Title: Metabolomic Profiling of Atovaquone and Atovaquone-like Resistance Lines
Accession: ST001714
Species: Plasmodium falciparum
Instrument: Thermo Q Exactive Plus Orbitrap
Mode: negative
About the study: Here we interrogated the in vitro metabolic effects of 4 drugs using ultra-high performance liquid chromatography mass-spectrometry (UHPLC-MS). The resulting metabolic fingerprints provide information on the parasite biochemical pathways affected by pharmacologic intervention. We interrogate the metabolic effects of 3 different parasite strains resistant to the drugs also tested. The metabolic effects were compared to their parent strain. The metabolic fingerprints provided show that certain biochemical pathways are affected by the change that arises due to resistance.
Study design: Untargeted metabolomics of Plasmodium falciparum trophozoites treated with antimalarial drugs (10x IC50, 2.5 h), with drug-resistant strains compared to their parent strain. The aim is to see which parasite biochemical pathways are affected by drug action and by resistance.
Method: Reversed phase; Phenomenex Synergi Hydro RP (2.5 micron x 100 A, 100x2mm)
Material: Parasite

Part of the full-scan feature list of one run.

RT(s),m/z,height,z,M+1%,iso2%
1055,442.206,6.1e5,1,26,4
1055,499.303,5.2e5,1,27,-
1056,340.213,7.4e5,1,18,-
1056,353.281,6.2e5,1,24,-
1056,468.344,5.1e5,1,27,4
1056,275.074,3.2e5,1,15,-
1056,481.328,3.1e5,1,25,-
1059,301.213,3.7e5,1,15,-
1060,401.338,5.9e5,1,27,-
1060,509.359,2.4e6,1,31,5
1060,398.031,4.4e5,1,9,-
1060,481.292,3.5e5,1,30,-
1061,328.213,3.8e5,1,19,-
1062,282.207,5.6e6,1,18,1
1062,342.229,2.3e6,1,20,2
1062,318.184,9.3e5,1,18,32
1062,442.318,3.2e5,1,24,-
1064,343.260,8.3e5,1,20,-
1065,583.469,6.9e5,1,32,6
1066,292.192,3.7e5,1,19,-
1066,405.282,3.5e5,1,12,37
1067,300.254,1.8e7,1,18,1
1067,406.279,7.2e5,1,18,-
1067,382.257,3.8e5,1,19,-
1068,266.176,1.5e6,1,14,-
1068,270.135,1.3e6,1,15,-
1068,567.474,4.1e5,1,36,-
1068,511.411,4.1e5,1,32,-
1069,346.277,3.5e6,1,18,7
1069,345.281,8.6e5,-,-,-
1069,390.284,8.5e5,1,19,-
1069,443.385,5.8e5,1,27,-
1069,389.288,4.0e5,1,15,39
1070,284.259,3.1e7,1,18,1
1070,366.262,1.5e6,1,21,2
1070,569.526,1.0e6,1,36,7
1070,591.508,4.0e5,1,34,-
1070,298.202,1.6e6,1,17,-
1070,380.247,5.0e5,1,15,-
1071,497.432,5.0e5,1,32,-
1073,513.427,1.0e6,1,31,5
1073,428.313,7.2e5,1,23,4
1074,288.181,3.3e6,1,15,1
1074,272.187,7.0e5,1,14,-
1074,466.292,3.2e5,1,29,-
1075,340.213,1.9e6,1,20,-
1075,324.143,3.2e5,1,16,-
1075,485.323,6.4e5,1,26,-
1076,348.164,3.1e5,1,13,-
1078,253.192,3.2e5,1,14,-
1078,338.270,3.1e5,1,20,-
1081,401.339,6.5e5,1,25,-
1081,300.182,3.9e5,1,17,-
1083,443.313,1.6e6,1,24,3
1083,455.312,8.5e5,1,24,-
1083,450.298,4.3e5,1,24,-
1083,469.292,3.9e5,1,26,-
1083,533.393,3.6e5,1,24,-
1083,468.308,9.7e5,1,24,4
1084,452.266,9.9e5,1,25,-
1084,525.354,4.8e5,1,28,-
1084,509.359,3.3e5,1,27,-
1085,453.297,1.9e7,1,27,4
1085,475.279,6.0e6,1,26,4
1085,308.148,2.5e6,1,15,-
1085,332.169,1.2e6,-,-,-
1085,469.328,1.1e6,1,24,6
1085,724.413,9.1e5,1,40,9
1085,456.307,6.5e5,1,25,-
1085,331.173,5.5e5,-,-,-
1085,298.943,4.4e5,-,-,-
1085,386.255,3.4e5,1,25,-
1087,441.334,1.5e6,1,27,3
1087,258.171,2.0e6,1,14,-
1087,274.202,1.6e6,1,16,-
1088,274.166,3.3e5,1,20,-
1089,258.135,9.1e5,1,13,-
1089,294.171,3.4e5,1,17,-
1090,467.313,7.9e5,1,27,-
1090,264.197,7.4e5,1,17,-
1090,418.263,4.5e5,1,21,-
1090,489.295,3.3e5,1,27,-
1091,270.171,1.5e6,1,15,-
1091,251.132,6.5e5,-,-,-
1091,322.164,3.7e5,1,15,-
1092,437.302,1.6e6,1,27,4
1092,451.318,1.0e6,1,27,4
1093,301.177,3.1e5,-,-,-
1094,351.265,8.9e5,1,20,2
1094,421.308,8.0e5,1,25,4
1095,292.153,7.9e5,1,14,-
1098,282.171,9.7e5,1,16,-
1098,267.208,4.0e5,1,17,-
1099,453.297,5.6e5,1,25,-
1099,286.166,4.4e5,1,14,-
1100,298.202,5.9e6,1,17,1
1100,311.198,3.2e6,1,18,-
1102,473.323,4.5e5,1,26,-
1102,542.381,3.5e5,1,28,-
1103,470.324,8.1e5,1,25,-
1103,367.297,4.9e5,1,26,-
1103,330.229,4.9e5,1,21,-
1103,487.350,3.9e5,1,28,-
1103,254.176,3.8e5,1,14,-
1103,268.192,1.0e6,1,16,-
1105,343.260,6.0e5,1,20,-
1105,356.208,3.1e5,1,20,-
1106,268.156,1.1e6,1,16,-
1106,258.171,8.5e5,1,15,-
1107,313.213,4.4e5,1,18,-
1108,280.192,2.7e6,1,17,1
1109,267.208,5.1e5,1,16,-
1110,256.155,1.2e6,1,13,-
1110,302.197,8.6e5,1,16,-
1113,272.187,5.1e5,1,14,-
1113,566.454,4.8e5,1,35,-
1114,375.278,1.0e6,1,22,30
1114,295.203,8.1e5,1,18,-
1114,453.370,5.2e5,1,29,-
1114,385.307,3.7e5,1,23,-
1114,522.355,3.5e5,1,28,-
1115,399.323,3.9e6,1,25,3
1115,339.302,1.2e6,1,22,-
1115,342.301,1.1e6,1,22,-
1115,413.302,6.1e5,1,25,-
1115,264.197,1.4e6,1,18,-
1115,306.192,4.0e5,1,16,-
1117,252.160,3.4e5,-,-,-
1117,300.182,3.2e5,1,16,-
1118,312.218,6.8e5,-,-,-
1118,394.976,4.1e5,1,8,-
1118,322.164,3.9e5,1,15,-
1118,523.375,3.1e5,-,-,-
1119,298.275,7.1e5,1,19,-
1119,253.145,4.1e5,1,15,-
1119,346.185,4.0e5,1,14,-
1121,296.187,6.0e6,1,18,1
1121,316.213,1.3e6,1,19,-
1121,328.286,9.7e5,1,20,-
1122,305.173,4.2e5,1,17,-
1123,339.229,3.4e5,1,18,-
1124,318.905,8.7e5,1,6,49
1124,316.908,7.0e5,1,6,-
1124,370.260,4.2e5,1,19,-
1124,299.234,3.5e5,1,16,-
1124,424.307,8.2e5,1,24,-
1124,328.213,6.1e5,1,20,-
1125,342.229,2.1e6,1,19,-
1125,425.339,5.8e5,1,26,-
1125,298.202,3.0e6,1,18,-
1125,343.260,1.6e6,1,19,-
1125,315.265,7.8e5,1,19,-
1125,509.359,5.0e5,1,30,-
1127,366.301,1.7e6,1,22,-
1127,326.197,6.1e5,1,16,-
1127,359.292,5.8e5,1,22,-
1127,266.176,5.7e5,-,-,-
1127,318.184,5.5e5,1,17,31
1127,330.229,4.5e5,-,-,-
1127,319.216,4.4e5,1,16,32
1127,426.323,4.3e5,1,23,-
1127,371.255,4.3e5,1,22,-
1127,312.182,3.9e5,1,17,-
1127,320.200,3.3e5,-,-,-
1128,282.207,3.8e6,1,17,1
1128,282.171,9.1e5,-,-,-
1128,310.275,6.0e5,1,20,-
1128,327.229,4.7e5,1,19,-
1129,344.244,1.2e6,1,21,-
1129,342.301,5.0e5,1,20,-
1129,315.229,5.0e5,1,19,-
1129,375.278,5.0e5,1,20,-
1130,399.323,2.0e6,1,24,3
1131,359.255,7.0e5,1,20,-
1131,335.211,4.4e5,-,-,-
1132,281.223,6.9e6,1,17,1
1132,317.200,6.7e5,1,20,37
1133,334.250,4.9e5,1,20,-
1133,638.953,4.8e5,1,13,-
1133,329.245,4.3e5,1,19,-
1133,840.163,4.1e5,1,30,-
1133,324.179,3.7e5,1,12,-
1133,401.338,3.4e5,1,25,-
1134,397.307,4.3e5,1,25,-
1135,310.202,4.4e6,1,19,1
1135,328.286,1.0e6,1,19,-
1136,385.271,3.9e6,1,22,2
1136,314.197,7.6e5,1,18,-
1137,381.276,3.6e5,1,23,-
1138,312.291,3.3e6,1,21,2
1138,374.309,5.1e5,1,21,-
1138,284.187,4.2e5,1,15,-
1138,365.245,3.9e5,1,24,-
1138,275.187,3.1e5,-,-,-
1140,354.229,2.6e6,1,21,2
1140,444.973,3.6e5,1,10,-
1141,326.234,3.4e6,1,20,2
1141,340.213,1.0e6,1,20,-
1141,266.212,9.2e5,1,17,-
1141,280.192,2.5e6,1,18,-
